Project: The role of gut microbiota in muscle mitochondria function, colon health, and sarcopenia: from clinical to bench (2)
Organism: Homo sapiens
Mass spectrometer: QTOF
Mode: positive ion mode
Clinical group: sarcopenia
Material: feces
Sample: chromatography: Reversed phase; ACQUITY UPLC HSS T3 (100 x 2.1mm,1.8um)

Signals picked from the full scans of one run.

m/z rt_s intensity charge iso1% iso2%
178.986 57 1.3e3 - - -
299.160 57 1.3e3 - - -
257.977 57 9.9e2 - - -
195.160 57 8.5e2 - - -
301.175 57 7.5e2 - - -
122.002 57 7.1e2 - - -
233.114 57 6.1e2 - - -
194.961 57 6.0e2 - - -
173.092 57 5.8e2 - - -
113.071 57 5.3e2 - - -
124.076 57 5.0e2 - - -
98.497 57 4.8e2 - - -
195.113 57 4.2e2 - - -
211.109 57 4.0e2 - - -
289.144 57 3.8e2 - - -
75.479 57 3.6e2 - - -
179.964 57 3.2e2 - - -
176.165 58 1.7e3 - - -
162.133 58 1.4e3 - - -
225.123 58 1.1e3 - - -
174.124 58 1.0e3 - - -
269.149 58 1.0e3 - - -
165.102 58 9.8e2 - - -
124.039 58 9.2e2 - - -
242.000 58 9.1e2 - - -
206.165 58 8.8e2 - - -
255.134 58 8.7e2 - - -
202.118 58 8.3e2 - - -
305.134 58 7.4e2 - - -
351.975 58 7.4e2 - - -
139.087 58 7.3e2 - - -
203.176 58 7.0e2 - - -
285.145 58 6.5e2 - - -
260.197 58 5.8e2 - - -
236.128 58 5.4e2 - - -
378.175 58 5.0e2 - - -
131.118 58 4.9e2 - - -
108.068 58 4.1e2 - - -
215.103 58 4.0e2 - - -
208.180 58 3.7e2 - - -
276.119 58 3.6e2 - - -
138.000 58 3.4e2 - - -
204.088 58 3.3e2 - - -
133.105 58 2.9e2 - - -
140.071 58 1.6e3 - - -
239.139 58 1.5e3 - - -
201.160 58 1.3e3 - - -
157.097 58 7.2e2 - - -
287.123 58 6.3e2 - - -
182.165 58 4.8e2 - - -
292.958 58 4.1e2 - - -
269.234 58 3.5e2 - - -
110.060 59 1.1e3 - - -
125.071 59 9.5e2 - - -
329.988 59 6.8e2 - - -
209.964 59 6.4e2 - - -
171.113 59 5.5e2 - - -
62.991 59 3.4e2 - - -
259.140 59 1.3e3 - - -
105.982 59 8.5e2 - - -
144.988 59 7.3e2 - - -
258.108 59 7.1e2 - - -
83.050 59 6.5e2 - - -
108.081 59 5.4e2 - - -
142.123 59 4.8e2 - - -
168.065 59 4.0e2 - - -
62.019 59 3.5e2 - - -
176.079 60 1.3e3 - - -
61.012 60 1.0e3 - - -
55.055 60 9.8e2 - - -
114.067 60 6.4e2 - - -
138.092 60 5.4e2 - - -
158.092 60 5.2e2 - - -
141.102 60 5.2e2 - - -
182.116 60 5.0e2 - - -
81.070 60 4.5e2 - - -
150.951 60 4.0e2 - - -
249.979 60 3.8e2 - - -
122.072 60 1.1e3 - - -
172.108 60 9.5e2 - - -
65.994 60 7.6e2 - - -
265.111 61 9.2e2 - - -
270.975 61 4.0e2 - - -
117.055 61 6.6e2 - - -
103.123 62 1.6e3 - - -
158.118 62 1.5e3 - - -
72.045 62 1.0e3 - - -
243.102 62 7.1e2 - - -
186.087 62 1.1e3 - - -
140.053 62 1.0e3 - - -
216.170 62 1.0e3 - - -
225.123 62 9.3e2 - - -
276.155 62 5.1e2 - - -
211.144 63 1.4e3 - - -
179.118 63 1.3e3 - - -
140.107 63 9.8e2 - - -
98.060 63 7.6e2 - - -
148.097 63 7.4e2 - - -
99.092 63 7.3e2 - - -
171.150 63 6.7e2 - - -
193.097 63 4.3e2 - - -
164.108 63 3.8e2 - - -
223.144 64 6.8e2 - - -
257.977 64 5.7e2 - - -
491.245 64 5.7e2 - - -
155.117 64 4.5e2 - - -
190.095 65 1.4e3 - - -
163.086 65 6.0e2 - - -
141.102 65 3.9e2 - - -
125.107 66 1.5e3 - - -
68.050 66 1.2e3 - - -
185.129 66 8.0e2 - - -
140.082 67 1.6e3 - - -
237.125 67 1.4e3 - - -
166.087 67 5.5e2 - - -
193.133 67 5.4e2 - - -
96.045 67 3.5e2 - - -
158.092 67 1.7e3 - - -
136.062 67 1.6e3 - - -
241.155 67 1.2e3 - - -
225.123 67 1.1e3 - - -
150.057 67 9.6e2 - - -
290.135 67 7.7e2 - - -
216.134 67 6.9e2 - - -
276.118 67 6.7e2 - - -
80.050 67 6.7e2 - - -
260.124 67 5.9e2 - - -
235.118 67 5.7e2 - - -
219.134 67 5.4e2 - - -
330.112 67 5.3e2 - - -
271.165 67 4.5e2 - - -
251.175 67 3.9e2 - - -
192.103 67 3.9e2 - - -
94.041 67 3.5e2 - - -
304.151 67 3.4e2 - - -
246.145 67 3.4e2 - - -
226.082 68 1.6e3 - - -
164.073 68 1.4e3 - - -
212.139 68 1.3e3 - - -
212.100 68 1.3e3 - - -
136.076 68 1.2e3 - - -
250.094 68 1.2e3 - - -
70.066 68 1.2e3 - - -
302.135 68 1.2e3 - - -
251.139 68 1.1e3 - - -
214.118 68 1.0e3 - - -
210.113 68 9.8e2 - - -
203.139 68 9.4e2 - - -
244.129 68 9.0e2 - - -
207.113 68 8.6e2 - - -
170.119 68 8.6e2 - - -
266.186 68 8.5e2 - - -
231.144 68 8.3e2 - - -
229.118 68 7.3e2 - - -
243.135 68 7.0e2 - - -
152.107 68 7.0e2 - - -
152.057 68 6.9e2 - - -
199.108 68 6.7e2 - - -
168.066 68 6.2e2 - - -
260.159 68 5.7e2 - - -
133.031 68 5.4e2 - - -
156.077 68 5.4e2 - - -
272.116 68 5.4e2 - - -
254.102 68 5.3e2 - - -
273.145 68 5.3e2 - - -
114.067 68 5.1e2 - - -
252.171 68 5.1e2 - - -
299.160 68 5.0e2 - - -
227.109 68 4.7e2 - - -
258.144 68 4.6e2 - - -
237.160 68 4.3e2 - - -
209.102 68 4.1e2 - - -
156.113 68 4.1e2 - - -
190.144 68 4.1e2 - - -
251.102 68 4.0e2 - - -
201.159 68 4.0e2 - - -
72.045 68 4.0e2 - - -
118.069 68 3.8e2 - - -
343.153 68 3.5e2 - - -
223.110 68 3.4e2 - - -
125.071 68 3.0e2 - - -
204.134 68 1.4e3 1 24 -
253.154 68 1.2e3 - - -
269.150 68 1.1e3 - - -
189.123 68 9.9e2 - - -
113.090 68 9.7e2 - - -
245.113 68 8.7e2 - - -
165.054 68 8.1e2 - - -
240.096 68 7.9e2 - - -
258.108 68 7.8e2 - - -
256.123 68 7.7e2 - - -
224.092 68 6.8e2 - - -
288.193 68 6.4e2 - - -
215.139 68 6.0e2 - - -
123.044 68 5.9e2 - - -
324.130 68 5.5e2 - - -
303.156 68 5.2e2 - - -
159.028 68 5.2e2 - - -
276.154 68 5.1e2 - - -
325.140 68 4.9e2 - - -
122.072 68 4.7e2 - - -
241.126 68 4.7e2 - - -
110.035 68 4.6e2 - - -
345.058 68 4.3e2 - - -
423.147 68 4.3e2 - - -
170.082 68 4.3e2 - - -
360.166 68 4.3e2 - - -
289.142 68 4.0e2 - - -
114.092 68 3.8e2 - - -
330.161 68 3.8e2 - - -
268.118 68 3.7e2 - - -
287.125 68 3.6e2 - - -
218.158 68 3.6e2 - - -
311.160 68 3.5e2 - - -
183.112 68 3.2e2 - - -
162.058 68 3.1e2 - - -
188.128 68 3.0e2 - - -
270.100 68 2.9e2 - - -
259.133 68 2.9e2 - - -
358.162 68 2.9e2 - - -
198.087 69 1.2e3 - - -
274.139 69 1.0e3 - - -
329.084 69 9.5e2 - - -
233.149 69 9.4e2 - - -
239.139 69 9.1e2 - - -
280.119 69 8.7e2 - - -
126.066 69 6.8e2 - - -
181.101 69 6.5e2 - - -
242.111 69 6.3e2 - - -
167.056 69 6.0e2 - - -
246.181 69 5.8e2 - - -
199.143 69 5.7e2 - - -
98.060 69 5.6e2 - - -
130.050 69 5.3e2 - - -
324.191 69 5.2e2 - - -
253.119 69 4.8e2 - - -
271.135 69 4.5e2 - - -
314.174 69 4.3e2 - - -
491.135 69 4.3e2 - - -
283.129 69 3.9e2 - - -
287.165 69 3.8e2 - - -
163.062 69 3.7e2 - - -
342.152 69 3.2e2 - - -
258.181 69 1.7e3 - - -
286.139 69 7.7e2 - - -
278.124 69 7.4e2 - - -
319.149 69 7.1e2 - - -
197.093 69 6.5e2 - - -
210.087 69 6.2e2 - - -
271.081 69 6.1e2 - - -
209.964 69 5.7e2 - - -
84.045 69 5.6e2 - - -
247.129 69 5.2e2 - - -
148.060 69 5.0e2 - - -
201.124 69 3.8e2 - - -
202.116 69 3.4e2 - - -
192.962 70 1.2e3 - - -
158.118 70 1.1e3 - - -
237.086 70 7.4e2 - - -
315.176 70 5.4e2 - - -
178.986 70 3.5e2 - - -
218.113 70 3.1e2 - - -
170.061 70 1.7e3 - - -
226.154 70 7.4e2 - - -
77.039 70 4.7e2 - - -
98.097 70 3.3e2 - - -
222.112 71 1.6e3 1 26 -
255.143 71 9.2e2 - - -
221.094 71 3.4e2 - - -
198.160 71 8.5e2 - - -
122.096 71 5.2e2 - - -
151.123 72 1.6e3 - - -
444.281 72 1.0e3 - - -
315.156 72 8.4e2 - - -
257.117 72 8.3e2 - - -
230.070 72 8.1e2 - - -
300.119 72 8.6e2 - - -
196.133 72 5.4e2 - - -
57.034 72 3.5e2 - - -
53.020 72 3.4e2 - - -
233.113 72 3.3e2 - - -
289.138 73 5.0e2 - - -
259.129 73 4.3e2 - - -
298.139 73 4.2e2 - - -
163.122 73 1.2e3 - - -
192.104 73 9.3e2 - - -
271.139 73 6.6e2 - - -
140.071 73 4.6e2 - - -
275.160 74 4.2e2 - - -
198.076 74 3.1e2 - - -
235.991 74 5.8e2 - - -
122.024 74 5.0e2 - - -
221.027 74 3.3e2 - - -
361.244 74 3.1e2 - - -
202.033 74 2.9e2 - - -
149.046 75 7.2e2 - - -
254.140 75 5.5e2 - - -
156.979 75 4.4e2 - - -
262.068 75 4.4e2 - - -
283.057 75 3.1e2 - - -
265.118 75 1.0e3 - - -
346.197 75 8.3e2 - - -
261.144 75 5.5e2 - - -
458.296 75 5.5e2 - - -
140.035 75 5.3e2 - - -
124.050 75 4.7e2 - - -
188.055 75 3.8e2 - - -
133.032 75 3.7e2 - - -
243.134 75 3.6e2 - - -
279.134 76 1.5e3 - - -
230.150 76 1.0e3 - - -
281.149 76 9.2e2 - - -
299.168 76 5.7e2 - - -
94.029 76 4.5e2 - - -
440.286 76 3.6e2 - - -
102.092 76 3.0e2 - - -
61.011 76 3.0e2 - - -
137.107 76 1.7e3 - - -
171.150 76 1.5e3 - - -
382.149 76 8.3e2 - - -
257.151 76 8.2e2 - - -
270.135 76 8.1e2 - - -
223.108 76 8.0e2 - - -
170.092 76 7.1e2 - - -
281.123 76 4.5e2 - - -
280.133 76 3.2e2 - - -
184.108 77 8.7e2 - - -
207.074 77 8.2e2 - - -
158.129 77 7.1e2 - - -
282.145 77 6.9e2 - - -
203.175 77 6.6e2 - - -
91.055 77 4.7e2 - - -
172.133 77 4.6e2 - - -
328.150 77 4.5e2 - - -
256.166 77 4.0e2 - - -
135.081 77 1.6e3 1 16 -
427.229 77 9.5e2 - - -
107.086 77 6.5e2 - - -
173.066 77 6.1e2 - - -
297.144 77 5.3e2 - - -
51.477 77 3.9e2 - - -
375.212 77 3.2e2 - - -
153.091 78 1.4e3 - - -
185.997 78 1.0e3 - - -
291.070 78 6.3e2 - - -
295.164 78 6.2e2 - - -
197.095 78 4.9e2 - - -
138.092 78 4.7e2 - - -
269.087 78 4.3e2 - - -
114.103 78 4.2e2 - - -
309.145 78 4.2e2 - - -
77.039 78 4.0e2 - - -
149.071 78 3.8e2 - - -
230.223 78 3.8e2 - - -
204.101 78 3.5e2 - - -
204.123 78 3.2e2 - - -
264.109 78 1.6e3 - - -
255.170 78 1.2e3 - - -
211.094 78 1.0e3 - - -
269.113 78 7.0e2 - - -
301.186 78 5.2e2 - - -
302.206 78 5.1e2 - - -
235.107 78 4.1e2 - - -
81.070 78 3.5e2 - - -
223.143 78 3.1e2 - - -
267.169 78 2.9e2 - - -
213.123 79 1.1e3 - - -
194.081 79 6.0e2 - - -
167.056 79 5.1e2 - - -
283.165 79 4.6e2 - - -
313.176 79 4.1e2 - - -
238.107 79 4.0e2 - - -
254.102 79 3.3e2 - - -
254.158 79 2.9e2 - - -
152.057 79 1.3e3 - - -
146.117 79 4.2e2 - - -
114.066 79 3.1e2 - - -
156.113 80 1.7e3 - - -
299.124 80 5.9e2 - - -
342.161 80 5.8e2 - - -
208.097 80 5.8e2 - - -
231.082 80 5.7e2 - - -
183.113 80 5.3e2 - - -
403.120 80 5.2e2 - - -
169.097 80 4.7e2 - - -
189.123 80 4.6e2 - - -
211.108 80 4.3e2 - - -
214.119 80 4.3e2 - - -
635.176 80 4.0e2 - - -
255.133 80 3.8e2 - - -
177.993 80 3.7e2 - - -
128.070 80 3.3e2 - - -
199.107 80 3.2e2 - - -
186.077 80 3.1e2 - - -
341.171 80 2.9e2 - - -
87.044 80 2.9e2 - - -
239.103 80 1.6e3 - - -
312.155 80 1.4e3 - - -
198.087 80 9.8e2 - - -
242.113 80 8.8e2 - - -
